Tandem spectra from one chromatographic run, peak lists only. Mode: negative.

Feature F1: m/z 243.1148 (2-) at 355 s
79.9563[5], 95.9514[2], 96.9588[1], 184.0608[1], 199.1334[1], 243.1152[100], 345.1385[6]

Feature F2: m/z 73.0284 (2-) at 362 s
73.0285[100]

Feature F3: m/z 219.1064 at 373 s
71.0128[11], 71.0493[12], 72.0526[8], 88.0394[96], 89.0426[46], 146.0815[23], 147.0851[47], 219.1073[100]

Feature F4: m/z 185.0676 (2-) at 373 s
58.0285[4], 98.0112[14], 113.0347[15], 125.0349[26], 142.0615[100]

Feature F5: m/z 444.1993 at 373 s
82.0288[14], 181.0982[11], 218.1034[16], 225.0882[100]

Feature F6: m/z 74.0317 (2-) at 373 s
74.0318[100]

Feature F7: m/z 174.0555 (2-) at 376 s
58.0288[19], 86.0600[6], 100.0758[18], 128.0709[100], 130.0655[43], 132.0659[12], 155.1509[5], 156.0657[5], 174.0557[51]

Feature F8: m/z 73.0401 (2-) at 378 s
73.0285[100]

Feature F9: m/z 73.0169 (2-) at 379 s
73.0285[100]

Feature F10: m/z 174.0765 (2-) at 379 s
58.0287[10], 86.0598[2], 100.0758[10], 128.0709[45], 130.0653[17], 132.0657[6], 174.0766[100]

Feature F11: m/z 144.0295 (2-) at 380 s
58.0285[13], 72.0077[14], 83.6649[4], 83.6776[4], 100.0030[100], 100.0390[5], 102.0545[5], 144.0290[20], 155.0732[11], 156.1018[5]

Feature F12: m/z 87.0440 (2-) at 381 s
54.1293[1], 58.9378[1], 70.1822[1], 70.4436[1], 73.1812[1], 73.2013[1], 73.2062[1], 73.2916[1], 76.3928[1], 76.4095[1], 76.4677[1], 76.5287[1], 79.8534[1], 79.9702[1], 83.5306[1], 87.0442[100], 100.9381[1]

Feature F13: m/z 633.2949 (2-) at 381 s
57.0332[1], 59.0128[9], 71.0128[13], 73.0285[5], 75.0073[1], 83.0124[1], 85.0285[10], 89.0230[1], 95.0124[2], 99.0076[3], 101.0235[12], 113.0235[7], 131.0343[3], 161.0451[4], 179.0551[2], 221.0663[2], 552.2697[5], 633.2960[100]

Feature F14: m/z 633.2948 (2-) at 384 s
55.0178[1], 59.0128[10], 71.0128[14], 73.0285[4], 83.0128[2], 85.0285[8], 87.0075[1], 89.0233[2], 95.0130[2], 99.0080[3], 101.0235[10], 113.0235[7], 131.0343[3], 159.0293[1], 161.0450[5], 221.0664[2], 552.2673[4], 633.2961[100]

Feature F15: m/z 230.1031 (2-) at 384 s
72.9917[2], 75.0075[2], 79.9565[1], 83.0705[1], 96.2282[1], 96.9591[11], 98.0604[1], 99.9885[1], 100.0394[3], 100.0758[7], 121.7905[1], 133.1133[1], 155.2580[1], 158.0811[1], 183.4377[1], 184.0980[11], 184.4854[1], 230.1064[100]

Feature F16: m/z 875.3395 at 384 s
59.0128[80], 71.0128[48], 73.0285[29], 85.0285[13], 89.0235[32], 97.0286[14], 101.0235[72], 113.0236[17], 119.0341[17], 143.0342[15], 161.0450[58], 179.0558[100], 221.0667[50], 341.1097[19], 383.1206[47], 545.1752[25], 665.2162[19], 875.3425[86]

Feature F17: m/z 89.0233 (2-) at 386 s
54.1296[2], 58.9376[3], 59.0124[2], 70.2029[2], 71.0123[2], 73.6371[2], 76.6703[2], 77.9485[3], 80.3393[2], 83.4229[2], 83.7163[2], 84.0035[2], 86.3672[2], 89.0234[100], 101.6964[2], 107.8853[2]

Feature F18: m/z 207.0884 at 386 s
67.0291[23], 93.0450[10], 113.0346[6], 127.0505[100], 139.0504[12], 164.0822[9], 207.0886[91]

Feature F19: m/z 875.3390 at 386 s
59.0128[62], 71.0128[48], 73.0285[26], 89.0234[36], 97.0285[12], 101.0234[64], 113.0236[16], 119.0342[19], 143.0342[15], 161.0451[53], 179.0557[100], 221.0666[40], 341.1103[15], 383.1204[40], 503.1633[11], 545.1741[19], 665.2166[19], 875.3428[72]

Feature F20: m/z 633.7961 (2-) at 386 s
59.0128[8], 71.0128[11], 73.0283[4], 75.0075[1], 83.0125[2], 85.0285[7], 87.0075[1], 89.0234[2], 99.0075[3], 101.0234[9], 102.0267[1], 113.0234[5], 131.0341[2], 154.9440[1], 159.0294[1], 161.0448[4], 552.7713[2], 633.7977[100]

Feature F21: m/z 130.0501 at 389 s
88.0394[100], 130.0501[13]

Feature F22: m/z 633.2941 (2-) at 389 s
59.0127[11], 71.0128[14], 73.0284[4], 75.0076[2], 85.0285[9], 87.0078[2], 89.0232[2], 95.0126[2], 99.0078[3], 101.0235[12], 113.0236[7], 131.0345[4], 159.0291[2], 161.0448[4], 221.0667[2], 300.3224[2], 552.2697[4], 633.2959[100]

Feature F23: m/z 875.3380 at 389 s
59.0128[73], 71.0128[54], 73.0284[27], 85.0285[14], 89.0234[40], 97.0285[15], 101.0234[64], 113.0233[19], 119.0341[23], 161.0450[58], 179.0557[100], 221.0667[42], 341.1099[19], 383.1204[47], 503.1646[15], 545.1736[23], 665.2177[20], 875.3428[79]

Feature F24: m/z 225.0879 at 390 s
82.0288[34], 112.0395[4], 181.0979[93], 225.0882[100]

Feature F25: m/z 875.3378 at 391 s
59.0128[64], 71.0128[46], 73.0284[26], 89.0234[37], 97.0286[11], 101.0234[65], 113.0235[17], 119.0340[22], 143.0344[15], 161.0451[55], 179.0558[100], 221.0668[39], 341.1113[17], 383.1199[49], 503.1611[12], 545.1725[23], 665.2149[22], 875.3417[84]

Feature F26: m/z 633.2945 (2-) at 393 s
55.0177[2], 59.0128[11], 71.0128[15], 73.0286[4], 83.0125[2], 85.0284[10], 87.0077[1], 89.0232[1], 95.0127[2], 99.0079[4], 101.0234[12], 113.0235[8], 131.0340[4], 161.0449[5], 179.0558[1], 221.0665[2], 552.2670[5], 633.2961[100]

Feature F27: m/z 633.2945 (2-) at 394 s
55.0175[1], 59.0127[9], 71.0128[12], 73.0285[5], 75.0075[1], 83.0125[1], 85.0285[8], 87.0073[1], 89.0230[1], 95.0124[2], 99.0082[2], 101.0234[12], 113.0235[6], 131.0341[3], 161.0453[4], 221.0663[2], 552.2667[4], 633.2959[100]

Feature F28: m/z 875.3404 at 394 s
59.0128[80], 71.0128[47], 73.0284[29], 85.0285[13], 89.0235[39], 97.0284[14], 101.0235[59], 113.0234[18], 119.0342[22], 143.0344[16], 161.0451[52], 179.0558[100], 221.0666[40], 341.1089[16], 383.1199[50], 545.1723[22], 665.2173[25], 875.3430[86]

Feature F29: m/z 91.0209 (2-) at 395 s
59.9662[12], 74.9898[100], 91.0211[19], 93.0004[75]

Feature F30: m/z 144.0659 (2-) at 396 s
58.0284[21], 72.0073[5], 76.0664[6], 76.0713[5], 79.4376[5], 83.1483[5], 83.1785[5], 83.1848[5], 87.0004[5], 87.0573[6], 96.2293[5], 100.0028[7], 100.0759[70], 102.0550[100], 107.8840[5], 126.0544[17], 144.0657[71], 156.1016[21]

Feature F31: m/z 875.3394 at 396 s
59.0128[68], 71.0128[47], 73.0285[28], 85.0285[11], 89.0234[36], 97.0285[10], 101.0234[60], 113.0234[17], 119.0340[22], 143.0344[15], 161.0450[47], 179.0557[100], 221.0665[40], 341.1094[16], 383.1200[44], 545.1724[21], 665.2153[18], 875.3414[67]

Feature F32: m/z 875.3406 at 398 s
59.0128[65], 71.0128[46], 73.0284[24], 89.0234[35], 97.0284[11], 101.0235[58], 113.0234[17], 119.0339[18], 143.0345[17], 161.0450[47], 179.0558[100], 221.0668[37], 341.1107[17], 383.1203[39], 503.1633[12], 545.1739[18], 665.2171[18], 875.3415[71]

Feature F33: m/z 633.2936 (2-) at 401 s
59.0128[9], 71.0128[13], 73.0283[4], 75.0075[1], 83.0125[2], 85.0285[7], 87.0076[1], 89.0231[2], 95.0130[1], 99.0080[2], 101.0234[11], 113.0235[7], 131.0341[3], 159.0292[1], 161.0450[4], 221.0666[2], 552.2698[4], 633.2958[100]

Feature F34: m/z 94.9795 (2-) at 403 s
76.9690[100], 94.9797[45]

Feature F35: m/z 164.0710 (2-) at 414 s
72.0081[26], 147.0445[100], 164.0712[96]

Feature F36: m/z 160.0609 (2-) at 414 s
70.0288[17], 72.0439[6], 74.0237[100], 88.0396[9], 98.0238[27], 116.0344[41], 116.0486[10], 130.0495[5], 160.0610[28]

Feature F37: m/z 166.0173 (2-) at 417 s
79.9564[49], 80.9642[4], 106.9799[8], 124.0065[3], 166.0175[100]

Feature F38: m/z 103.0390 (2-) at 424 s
59.0128[100], 79.3480[5], 79.3578[5], 82.8745[4], 83.0202[4], 103.0391[21], 107.8796[5]

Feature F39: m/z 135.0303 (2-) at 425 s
65.0135[7], 92.0244[62], 135.0305[100]

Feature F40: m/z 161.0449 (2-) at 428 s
59.0127[25], 69.0334[5], 71.0128[39], 72.9919[18], 73.0285[73], 74.0237[18], 75.0269[8], 85.0284[17], 87.0078[58], 99.0440[22], 101.0234[100], 117.0373[8], 143.0343[67], 159.0296[23], 161.0452[71]

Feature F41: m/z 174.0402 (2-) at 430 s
75.0119[8], 87.0078[100], 112.0393[8], 132.0657[8], 156.0297[32], 156.0750[36], 174.0404[20]

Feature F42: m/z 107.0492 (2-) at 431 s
53.9135[1], 58.9349[1], 65.6066[1], 70.6952[1], 79.3810[1], 83.0526[1], 83.0660[1], 83.1028[1], 83.1297[1], 86.3619[1], 87.9356[1], 95.0493[1], 96.2280[1], 100.0347[1], 107.0493[100], 121.9622[1], 123.0441[4], 124.3302[1]

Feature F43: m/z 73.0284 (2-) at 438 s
73.0285[100]

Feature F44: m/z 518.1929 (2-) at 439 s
59.0128[28], 71.0128[38], 73.0286[54], 83.0125[14], 85.0281[15], 97.0287[40], 97.9997[16], 101.0235[88], 113.0234[38], 143.0343[27], 155.1120[7], 161.0450[100], 179.0553[7], 209.1181[41], 221.0667[52], 323.0990[57], 353.1106[11], 458.1747[12]

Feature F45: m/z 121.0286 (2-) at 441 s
54.1285[1], 57.9623[1], 67.3752[1], 73.2100[1], 73.2305[1], 76.3904[1], 76.5259[1], 83.4598[1], 83.4890[1], 83.6769[1], 92.0257[2], 93.0336[4], 96.2356[1], 106.3597[1], 108.0208[2], 121.0286[100], 133.0293[1], 139.5023[1]

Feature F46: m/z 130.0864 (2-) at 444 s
50.3680[1], 53.3123[1], 69.0042[1], 70.4106[1], 73.3403[1], 83.5603[1], 83.7403[1], 86.3677[1], 87.0150[1], 100.8752[1], 130.0865[100], 132.9789[2]

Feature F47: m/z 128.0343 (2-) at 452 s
58.9440[1], 72.0081[1], 75.9737[1], 76.0316[1], 76.0363[1], 79.4482[2], 83.0550[1], 83.1240[1], 86.9446[1], 87.0152[1], 87.0410[1], 91.1253[1], 95.4639[1], 95.7176[1], 107.8922[1], 128.0345[100], 133.2988[1], 138.5840[1]

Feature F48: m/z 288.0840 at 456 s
61.9873[100], 82.0289[7], 181.0980[5], 225.0882[40]

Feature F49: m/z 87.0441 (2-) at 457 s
50.8478[1], 55.6833[1], 55.8461[1], 57.7124[1], 58.9422[1], 64.4227[1], 67.3953[1], 70.3864[1], 70.7039[1], 73.4042[1], 77.6197[2], 83.5276[2], 83.6456[1], 83.7429[1], 87.0442[100], 96.2355[2], 96.5046[2]

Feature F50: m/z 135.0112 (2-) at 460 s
55.5408[18], 58.9391[30], 63.9613[83], 70.3617[24], 70.6408[18], 70.6990[23], 73.8422[20], 76.6084[27], 76.9691[96], 77.9474[30], 79.9562[100], 83.6172[22], 83.6760[28], 83.7164[21], 87.6915[22], 92.0243[95], 133.0566[30]

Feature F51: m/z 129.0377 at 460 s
58.9423[1], 100.8803[1], 129.0381[100]

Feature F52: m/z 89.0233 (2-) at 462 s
51.7794[1], 54.1310[1], 67.3799[1], 70.2150[2], 70.2358[2], 70.7010[2], 73.2553[1], 76.4544[2], 83.5922[2], 86.3695[2], 89.0234[100], 107.8879[3]

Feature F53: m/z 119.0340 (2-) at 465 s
58.9402[74], 59.0124[100], 64.4220[100], 70.6020[69], 70.7016[78], 74.1920[80], 76.8990[92], 76.9193[66], 86.3698[81], 87.8615[81], 92.0944[73], 106.8252[68], 107.8872[76], 119.0344[77], 133.2253[84]

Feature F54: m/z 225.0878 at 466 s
82.0288[38], 181.0979[98], 225.0881[100]

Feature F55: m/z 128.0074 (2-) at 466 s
82.0288[100], 84.0442[31]

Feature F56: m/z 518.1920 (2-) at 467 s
59.0125[33], 71.0125[43], 73.0283[47], 83.0126[12], 89.0231[36], 97.0279[11], 101.0233[100], 113.0234[34], 133.1454[12], 143.0341[13], 155.2962[13], 161.0452[75], 209.1179[34], 221.0660[36], 292.1038[17], 323.0985[44], 437.1689[11], 458.1732[14]

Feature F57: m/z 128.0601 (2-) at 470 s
82.0288[100]

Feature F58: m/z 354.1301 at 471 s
82.0288[12], 181.0980[15], 225.0882[100]

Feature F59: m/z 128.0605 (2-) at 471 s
82.0286[100]

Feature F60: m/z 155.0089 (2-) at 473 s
111.0191[100]

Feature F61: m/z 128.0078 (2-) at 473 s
82.0289[100], 84.0442[34]

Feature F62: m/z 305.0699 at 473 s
59.0128[8], 79.9563[2], 96.9591[45], 225.1131[17], 305.0706[100]

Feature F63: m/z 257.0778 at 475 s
128.0345[100]

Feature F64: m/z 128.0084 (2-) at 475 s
82.0288[100]

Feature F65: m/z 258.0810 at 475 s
128.0345[100], 129.0381[91]

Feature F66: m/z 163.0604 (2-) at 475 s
71.0128[7], 73.0285[57], 81.0336[5], 83.0129[3], 99.0442[11], 119.0340[4], 145.0500[34], 163.0607[100]

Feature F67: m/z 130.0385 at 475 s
72.0079[1], 82.0287[1], 100.0031[9], 130.0391[100]

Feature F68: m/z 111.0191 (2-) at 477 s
54.1303[3], 70.7009[2], 75.8480[2], 75.9464[2], 75.9880[3], 75.9970[3], 76.0471[2], 82.9831[2], 83.0051[3], 83.0288[3], 83.1157[3], 83.1208[3], 87.0644[3], 91.0969[3], 91.2232[3], 96.2333[2], 100.5860[2], 111.0191[100]

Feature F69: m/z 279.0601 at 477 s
128.0345[100], 279.0607[30]

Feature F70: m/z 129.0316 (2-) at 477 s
83.0321[100]

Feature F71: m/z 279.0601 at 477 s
128.0345[100], 279.0607[29]

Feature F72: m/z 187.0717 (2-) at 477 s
58.0288[42], 84.0443[4], 88.0394[4], 101.0712[6], 125.0711[60], 127.0505[69], 128.0344[12], 143.0818[13], 145.0611[72], 169.0614[39], 187.0721[100]

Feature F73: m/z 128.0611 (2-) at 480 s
82.0284[100], 84.0443[36]

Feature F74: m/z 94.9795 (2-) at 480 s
76.9690[100], 94.9796[40]

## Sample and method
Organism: Homo sapiens
Acquired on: Thermo Q Exactive HF hybrid Orbitrap
Time: infancy
Clinical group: not peanut allergic (tolerant)
Material: feces
Run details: chromatography: HILIC; SeQuant ZIC-pHILIC (150 x 2.1 mm,5um); allergic infant: Tolerant infant
Dataset: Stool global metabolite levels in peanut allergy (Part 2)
